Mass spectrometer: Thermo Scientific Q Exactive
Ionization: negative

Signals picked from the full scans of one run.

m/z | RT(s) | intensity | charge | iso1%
255.197 | 945 | 3.2e4 | - | -
141.070 | 946 | 1.1e5 | - | -
155.063 | 946 | 6.6e4 | - | -
191.104 | 946 | 4.0e4 | - | -
78.981 | 946 | 3.9e4 | - | -
278.921 | 946 | 4.4e4 | - | -
96.939 | 948 | 1.3e5 | - | -
140.964 | 948 | 1.0e5 | - | -
200.943 | 948 | 8.8e4 | - | -
190.935 | 948 | 3.6e4 | - | -
78.936 | 948 | 3.4e4 | - | -
118.051 | 949 | 6.2e4 | - | -
141.070 | 949 | 1.1e5 | - | -
96.939 | 950 | 1.2e5 | - | -
97.000 | 951 | 1.1e5 | - | -
155.063 | 951 | 6.6e4 | - | -
154.941 | 953 | 4.9e4 | - | -
120.038 | 954 | 2.5e5 | - | -
120.988 | 954 | 8.6e4 | - | -
118.994 | 954 | 7.5e4 | - | -
92.034 | 954 | 7.3e4 | - | -
121.074 | 954 | 4.1e4 | - | -
148.044 | 954 | 3.2e4 | - | -
294.993 | 955 | 2.6e5 | - | -
97.000 | 956 | 1.0e5 | - | -
141.071 | 956 | 9.9e4 | - | -
155.064 | 956 | 6.8e4 | - | -
96.960 | 957 | 3.3e5 | - | -
96.939 | 958 | 1.1e5 | - | -
140.963 | 958 | 1.0e5 | - | -
154.940 | 958 | 7.7e4 | - | -
96.960 | 959 | 3.3e5 | - | -
173.957 | 959 | 4.0e4 | - | -
97.000 | 959 | 1.1e5 | - | -
141.070 | 959 | 1.1e5 | - | -
118.051 | 961 | 1.2e5 | - | -
105.017 | 961 | 9.7e4 | - | -
165.078 | 961 | 9.1e4 | - | -
92.034 | 961 | 6.8e4 | - | -
130.051 | 961 | 6.5e4 | - | -
98.974 | 961 | 6.1e4 | - | -
77.015 | 961 | 5.0e4 | - | -
104.021 | 961 | 4.7e4 | - | -
165.038 | 961 | 3.4e4 | - | -
173.957 | 962 | 3.9e4 | - | -
124.052 | 964 | 2.1e5 | - | -
165.078 | 964 | 2.1e5 | - | -
99.047 | 964 | 1.8e5 | - | -
269.212 | 964 | 1.8e5 | - | -
94.030 | 964 | 1.5e5 | - | -
224.166 | 964 | 1.5e5 | - | -
135.045 | 964 | 1.5e5 | - | -
346.260 | 964 | 1.4e5 | - | -
297.243 | 964 | 1.3e5 | - | -
164.072 | 964 | 1.2e5 | - | -
271.228 | 964 | 1.1e5 | - | -
131.091 | 964 | 1.0e5 | - | -
124.040 | 964 | 1.0e5 | - | -
213.150 | 964 | 8.4e4 | - | -
150.056 | 964 | 8.2e4 | - | -
299.202 | 964 | 7.3e4 | - | -
221.155 | 964 | 7.1e4 | - | -
235.182 | 964 | 7.1e4 | - | -
215.051 | 964 | 7.0e4 | - | -
173.118 | 964 | 6.8e4 | - | -
191.113 | 964 | 6.7e4 | - | -
165.067 | 964 | 6.7e4 | - | -
132.057 | 964 | 6.6e4 | - | -
175.118 | 964 | 6.3e4 | - | -
137.072 | 964 | 6.2e4 | - | -
144.067 | 964 | 6.1e4 | - | -
138.067 | 964 | 5.7e4 | - | -
153.067 | 964 | 5.1e4 | - | -
111.057 | 964 | 4.7e4 | - | -
155.083 | 964 | 4.5e4 | - | -
158.072 | 964 | 4.3e4 | - | -
141.067 | 964 | 4.3e4 | - | -
197.093 | 964 | 4.0e4 | - | -
138.056 | 964 | 3.5e4 | - | -
112.051 | 964 | 3.4e4 | - | -
166.062 | 964 | 3.4e4 | - | -
124.052 | 968 | 1.4e5 | - | -
269.212 | 968 | 1.2e5 | - | -
140.963 | 968 | 1.1e5 | - | -
164.072 | 968 | 1.1e5 | - | -
99.047 | 968 | 9.9e4 | - | -
165.078 | 968 | 8.4e4 | - | -
271.228 | 968 | 7.5e4 | - | -
297.243 | 968 | 7.2e4 | - | -
224.166 | 968 | 6.8e4 | - | -
145.098 | 968 | 6.1e4 | - | -
158.082 | 968 | 5.9e4 | - | -
173.103 | 968 | 4.1e4 | - | -
141.071 | 969 | 1.0e5 | - | -
97.000 | 969 | 9.6e4 | - | -
155.064 | 969 | 7.7e4 | - | -
95.011 | 969 | 4.8e4 | - | -
96.960 | 971 | 3.3e5 | - | -
98.974 | 974 | 5.9e4 | - | -
141.070 | 975 | 1.1e5 | - | -
97.000 | 975 | 9.7e4 | - | -
155.063 | 975 | 7.7e4 | - | -
95.010 | 975 | 5.3e4 | - | -
94.951 | 979 | 5.1e4 | - | -
173.957 | 979 | 5.0e4 | - | -
111.020 | 981 | 3.2e5 | - | -
124.052 | 981 | 9.6e4 | - | -
164.072 | 981 | 8.6e4 | - | -
118.051 | 981 | 6.9e4 | - | -
77.015 | 981 | 3.3e4 | - | -
141.071 | 983 | 1.1e5 | - | -
97.000 | 983 | 9.2e4 | - | -
155.064 | 983 | 8.0e4 | - | -
165.078 | 983 | 5.5e4 | - | -
173.957 | 984 | 4.6e4 | - | -
140.964 | 986 | 1.1e5 | - | -
98.974 | 986 | 6.2e4 | - | -
96.960 | 986 | 3.0e5 | - | -
173.957 | 989 | 5.4e4 | - | -
96.939 | 990 | 8.8e4 | - | -
92.035 | 990 | 4.2e4 | - | -
157.006 | 992 | 1.0e5 | - | -
165.078 | 992 | 5.6e4 | - | -
293.997 | 993 | 6.7e4 | - | -
95.011 | 993 | 5.7e4 | - | -
157.006 | 999 | 9.1e4 | - | -
155.064 | 1000 | 8.6e4 | - | -
145.098 | 1000 | 5.0e4 | - | -
303.233 | 1000 | 3.9e4 | - | -
269.212 | 1004 | 7.7e4 | - | -
94.951 | 1005 | 6.3e4 | - | -
96.939 | 1010 | 8.9e4 | - | -
154.940 | 1010 | 8.6e4 | - | -
120.038 | 1012 | 1.9e5 | - | -
92.034 | 1012 | 7.5e4 | - | -
118.051 | 1012 | 7.2e4 | - | -
165.078 | 1012 | 5.6e4 | - | -
118.993 | 1012 | 5.2e4 | - | -
77.015 | 1012 | 3.6e4 | - | -
173.957 | 1013 | 6.6e4 | - | -
94.951 | 1017 | 5.8e4 | - | -
141.070 | 1019 | 1.1e5 | - | -
155.063 | 1019 | 8.7e4 | - | -
97.000 | 1019 | 8.2e4 | - | -
77.015 | 1020 | 3.3e4 | - | -
140.963 | 1021 | 1.1e5 | - | -
154.940 | 1021 | 8.6e4 | - | -
191.113 | 1021 | 6.4e4 | - | -
131.091 | 1021 | 5.2e4 | - | -
118.051 | 1021 | 4.3e4 | - | -
141.071 | 1022 | 1.0e5 | - | -
155.064 | 1022 | 7.7e4 | - | -
97.001 | 1022 | 7.2e4 | - | -
157.006 | 1023 | 9.7e4 | - | -
95.011 | 1023 | 5.7e4 | - | -
154.940 | 1029 | 8.4e4 | - | -
140.964 | 1029 | 1.1e5 | - | -
155.064 | 1029 | 7.5e4 | - | -
97.001 | 1029 | 7.0e4 | - | -
138.971 | 1032 | 6.6e4 | - | -
95.011 | 1032 | 5.7e4 | - | -
195.906 | 1035 | 3.0e5 | - | -
192.911 | 1035 | 1.1e5 | - | -
196.905 | 1035 | 3.9e4 | - | -
95.010 | 1035 | 6.3e4 | - | -
116.035 | 1037 | 1.2e5 | - | -
120.988 | 1037 | 1.1e5 | - | -
140.964 | 1037 | 1.1e5 | - | -
118.051 | 1037 | 1.0e5 | - | -
154.940 | 1037 | 9.5e4 | - | -
92.034 | 1037 | 9.2e4 | - | -
96.939 | 1037 | 7.8e4 | - | -
90.028 | 1037 | 6.3e4 | - | -
131.091 | 1037 | 6.0e4 | - | -
130.051 | 1037 | 5.7e4 | - | -
144.067 | 1037 | 4.3e4 | - | -
196.073 | 1037 | 4.1e4 | - | -
130.061 | 1039 | 2.8e5 | - | -
165.078 | 1039 | 1.3e5 | - | -
269.212 | 1039 | 8.6e4 | - | -
99.047 | 1039 | 8.2e4 | - | -
191.113 | 1039 | 7.6e4 | - | -
175.118 | 1039 | 6.1e4 | - | -
121.073 | 1039 | 5.7e4 | - | -
271.228 | 1039 | 5.5e4 | - | -
224.166 | 1039 | 5.2e4 | - | -
157.108 | 1039 | 5.1e4 | - | -
165.067 | 1039 | 4.9e4 | - | -
173.103 | 1039 | 4.5e4 | - | -
138.067 | 1039 | 4.4e4 | - | -
153.067 | 1039 | 3.5e4 | - | -
132.057 | 1039 | 3.2e4 | - | -
173.957 | 1040 | 8.7e4 | - | -
94.951 | 1040 | 5.0e4 | - | -
96.939 | 1042 | 6.6e4 | - | -
124.052 | 1042 | 1.4e5 | - | -
165.078 | 1042 | 1.1e5 | - | -
92.034 | 1042 | 9.1e4 | - | -
346.260 | 1042 | 8.6e4 | - | -
124.040 | 1042 | 8.6e4 | - | -
154.941 | 1042 | 8.5e4 | - | -
121.074 | 1042 | 6.2e4 | - | -
175.118 | 1042 | 5.8e4 | - | -
77.015 | 1042 | 5.5e4 | - | -
221.067 | 1042 | 5.4e4 | - | -
141.067 | 1042 | 4.1e4 | - | -
171.087 | 1042 | 3.9e4 | - | -
173.118 | 1042 | 3.6e4 | - | -
158.082 | 1042 | 3.4e4 | - | -
167.083 | 1042 | 3.2e4 | - | -
157.006 | 1043 | 1.1e5 | - | -
140.964 | 1046 | 9.3e4 | - | -
98.974 | 1048 | 5.1e4 | - | -
141.071 | 1051 | 9.1e4 | - | -
96.939 | 1051 | 6.5e4 | - | -
278.000 | 1056 | 8.2e4 | - | -
272.883 | 1059 | 1.3e5 | - | -
313.931 | 1060 | 1.1e5 | 1 | 20
140.964 | 1060 | 8.9e4 | - | -
154.941 | 1060 | 8.2e4 | - | -
196.902 | 1060 | 5.5e4 | - | -
213.964 | 1060 | 3.8e4 | - | -
188.905 | 1060 | 3.7e4 | - | -
208.935 | 1061 | 8.8e4 | - | -
236.953 | 1061 | 1.7e5 | 1 | 12
237.950 | 1061 | 7.4e4 | - | -
95.976 | 1061 | 7.4e4 | - | -
94.951 | 1061 | 6.8e4 | - | -
118.993 | 1063 | 3.1e4 | - | -
157.006 | 1063 | 1.1e5 | - | -
155.064 | 1066 | 9.7e4 | - | -
95.010 | 1066 | 7.6e4 | - | -
232.979 | 1068 | 1.9e5 | - | -
157.976 | 1068 | 4.7e4 | - | -
155.947 | 1068 | 4.2e4 | - | -
232.925 | 1068 | 3.9e4 | - | -
94.951 | 1068 | 9.2e4 | - | -
140.964 | 1068 | 8.8e4 | - | -
174.955 | 1068 | 8.4e4 | - | -
155.064 | 1070 | 1.1e5 | - | -
141.071 | 1070 | 8.1e4 | - | -
227.005 | 1070 | 4.5e4 | - | -
97.000 | 1070 | 3.2e4 | - | -
459.327 | 1073 | 1.8e5 | 1 | 31
166.984 | 1074 | 1.6e5 | - | -
519.348 | 1074 | 7.3e4 | 1 | 37
522.322 | 1074 | 4.9e4 | 1 | 34
136.991 | 1075 | 1.7e5 | - | -
118.994 | 1075 | 3.6e4 | - | -
336.899 | 1076 | 7.0e4 | 1 | 27
200.023 | 1076 | 3.6e4 | - | -
173.957 | 1076 | 1.2e5 | - | -
95.010 | 1077 | 9.0e4 | - | -
96.985 | 1079 | 5.3e4 | - | -
196.994 | 1079 | 1.2e5 | - | -
95.980 | 1080 | 3.2e5 | - | -
76.970 | 1081 | 2.7e5 | - | -
173.957 | 1082 | 1.2e5 | - | -
96.977 | 1083 | 2.3e5 | - | -
94.951 | 1084 | 7.7e4 | - | -
155.063 | 1086 | 9.9e4 | - | -
95.010 | 1086 | 8.6e4 | - | -
402.359 | 1086 | 7.9e4 | 1 | 25
430.390 | 1088 | 1.8e5 | 1 | 27
154.941 | 1089 | 9.0e4 | - | -
140.964 | 1089 | 7.0e4 | - | -
94.951 | 1095 | 6.0e4 | - | -
380.905 | 1095 | 4.7e4 | 1 | 31
83.001 | 1095 | 3.6e4 | - | -
154.941 | 1100 | 7.9e4 | - | -
173.957 | 1100 | 6.5e4 | - | -
83.001 | 1100 | 3.2e4 | - | -
141.071 | 1105 | 6.2e4 | - | -
95.010 | 1107 | 5.9e4 | - | -
86.000 | 1108 | 3.4e5 | - | -
94.951 | 1108 | 6.3e4 | - | -
140.963 | 1108 | 5.8e4 | - | -
302.928 | 1111 | 7.4e4 | - | -
154.940 | 1111 | 7.7e4 | - | -
94.951 | 1111 | 6.4e4 | - | -
155.064 | 1113 | 7.4e4 | - | -
248.973 | 1115 | 4.4e4 | - | -
258.975 | 1117 | 3.4e4 | - | -
301.932 | 1118 | 3.9e4 | - | -
95.010 | 1120 | 6.2e4 | - | -
83.049 | 1120 | 4.3e4 | - | -
154.941 | 1122 | 5.4e4 | - | -
94.951 | 1122 | 4.8e4 | - | -
140.964 | 1122 | 4.3e4 | - | -
83.001 | 1125 | 4.0e4 | - | -
94.951 | 1134 | 4.5e4 | - | -
141.071 | 1134 | 5.9e4 | - | -
154.941 | 1134 | 5.2e4 | - | -
140.964 | 1134 | 4.6e4 | - | -
154.941 | 1144 | 5.3e4 | - | -
155.064 | 1144 | 5.8e4 | - | -
83.001 | 1146 | 4.2e4 | - | -
94.951 | 1146 | 4.1e4 | - | -
140.964 | 1147 | 6.3e4 | - | -
94.951 | 1155 | 3.7e4 | - | -
140.964 | 1158 | 6.4e4 | - | -
154.941 | 1158 | 4.7e4 | - | -
83.001 | 1158 | 4.2e4 | - | -
141.071 | 1160 | 6.9e4 | - | -
141.070 | 1166 | 7.5e4 | - | -
141.071 | 1176 | 8.0e4 | - | -
155.064 | 1176 | 4.3e4 | - | -
140.964 | 1176 | 4.1e4 | - | -
140.963 | 1181 | 8.4e4 | - | -
141.071 | 1183 | 8.2e4 | - | -
83.049 | 1183 | 4.4e4 | - | -
141.070 | 1187 | 8.7e4 | - | -
155.064 | 1189 | 3.1e4 | - | -
83.001 | 1194 | 4.3e4 | - | -
